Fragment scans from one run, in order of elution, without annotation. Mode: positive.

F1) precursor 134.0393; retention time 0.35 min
>60%:
120.024
25-60%:
97.008,111.023,134.039
5-25%:
74.938,78.997,102.013,115.964
<5%:
60.931,67.885,84.960,92.900

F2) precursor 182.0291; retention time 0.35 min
>60%:
159.013
5-25%:
116.966,130.982,144.998,156.997,176.981
<5%:
86.051,146.937

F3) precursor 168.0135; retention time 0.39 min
>60%:
144.997
25-60%:
130.982
5-25%:
84.960,116.966,126.972,140.951
<5%:
55.967

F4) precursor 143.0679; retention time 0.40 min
>60%:
120.024
25-60%:
84.960
5-25%:
55.935,78.997,97.008,102.013,102.970,128.951
<5%:
68.940,78.019,79.018,83.938,118.967,120.980,128.987,143.068

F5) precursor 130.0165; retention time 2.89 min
>60%:
97.008
25-60%:
87.004,88.953,130.017
5-25%:
70.942,71.045,71.930,74.928,75.057,78.997,86.054,87.026,96.009,96.081,106.963,111.969,113.964,120.023
<5%:
76.916,86.007

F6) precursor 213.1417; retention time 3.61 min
>60%:
213.142
25-60%:
145.043
5-25%:
80.886,107.030,129.048,195.131

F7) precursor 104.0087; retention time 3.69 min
>60%:
97.008
25-60%:
58.066
5-25%:
60.987,62.929,78.997,99.003
<5%:
60.081,60.958

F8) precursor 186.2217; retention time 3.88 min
>60%:
186.222
5-25%:
61.011,75.026,79.021,84.960,93.037,163.115
<5%:
52.895,104.948

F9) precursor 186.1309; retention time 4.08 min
>60%:
93.037,163.115
25-60%:
79.021,95.016
5-25%:
92.017

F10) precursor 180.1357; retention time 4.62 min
>60%:
56.965
25-60%:
97.991,116.002
5-25%:
113.964,116.972,131.974,134.012
<5%:
82.022,139.988

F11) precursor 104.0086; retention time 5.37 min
>60%:
97.008
25-60%:
58.066,62.929
5-25%:
60.958,60.987,78.997,99.003
<5%:
62.986

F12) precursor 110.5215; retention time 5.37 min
>60%:
87.004
5-25%:
77.999,88.004,96.009
<5%:
72.937,97.010

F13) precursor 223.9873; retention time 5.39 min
>60%:
56.965
5-25%:
58.975,58.990,155.975,162.969,181.043,190.048,192.049,201.055

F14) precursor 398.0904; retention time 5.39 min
>60%:
316.085,398.091
5-25%:
298.074,328.085,334.096,370.061
<5%:
212.109,265.014,276.089,292.083,346.098,360.076,388.071

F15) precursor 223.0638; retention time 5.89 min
>60%:
223.064
25-60%:
75.932,109.101,119.957,206.160

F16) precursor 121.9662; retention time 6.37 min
>60%:
79.018
25-60%:
88.023
5-25%:
56.965,70.013
<5%:
62.930,97.028,121.966

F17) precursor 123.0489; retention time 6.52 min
>60%:
79.018
25-60%:
56.965,88.023
5-25%:
70.013,72.937,90.948,100.024
<5%:
81.070,97.029,113.963

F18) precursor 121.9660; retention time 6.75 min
>60%:
79.018
25-60%:
56.965,88.023
5-25%:
70.013
<5%:
62.929,97.028,121.966

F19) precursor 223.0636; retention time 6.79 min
>60%:
223.063
25-60%:
87.993,101.074
5-25%:
60.061,139.892

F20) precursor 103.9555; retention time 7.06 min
>60%:
62.929
5-25%:
58.066,60.958,97.008
<5%:
101.097

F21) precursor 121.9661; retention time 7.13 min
>60%:
79.018
25-60%:
88.023
5-25%:
56.965,70.013
<5%:
62.929,121.966

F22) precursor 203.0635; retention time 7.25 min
>60%:
203.064
25-60%:
111.968
5-25%:
56.921,129.978

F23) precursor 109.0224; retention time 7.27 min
>60%:
86.006,87.004
5-25%:
67.055,67.935,74.998,77.001,95.012,96.009
<5%:
77.999,79.054,81.070

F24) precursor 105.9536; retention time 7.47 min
>60%:
64.928
25-60%:
65.026
5-25%:
66.034

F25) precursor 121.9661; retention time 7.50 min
>60%:
79.018
25-60%:
88.023
5-25%:
56.965,62.929,70.013,121.966
<5%:
97.028

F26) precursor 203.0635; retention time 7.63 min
>60%:
203.064
25-60%:
111.968
5-25%:
129.979,132.978,177.088

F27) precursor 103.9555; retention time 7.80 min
>60%:
62.929
5-25%:
58.066
<5%:
60.081,61.040

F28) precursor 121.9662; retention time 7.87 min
>60%:
79.018
25-60%:
56.965,88.023
5-25%:
62.929,70.013,121.966
<5%:
71.941,97.029

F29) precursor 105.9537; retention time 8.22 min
>60%:
64.928
25-60%:
65.026
5-25%:
66.034

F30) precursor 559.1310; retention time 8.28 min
>60%:
559.131
5-25%:
95.977,220.846,267.022,267.776,337.249

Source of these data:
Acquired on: Q Exactive
Preparation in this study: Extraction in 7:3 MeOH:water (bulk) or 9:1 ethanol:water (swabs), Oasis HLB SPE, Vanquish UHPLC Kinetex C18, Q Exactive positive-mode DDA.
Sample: method: C18 reversed-phase, positive mode, Q Exactive DDA; run type: pooled QC
Project: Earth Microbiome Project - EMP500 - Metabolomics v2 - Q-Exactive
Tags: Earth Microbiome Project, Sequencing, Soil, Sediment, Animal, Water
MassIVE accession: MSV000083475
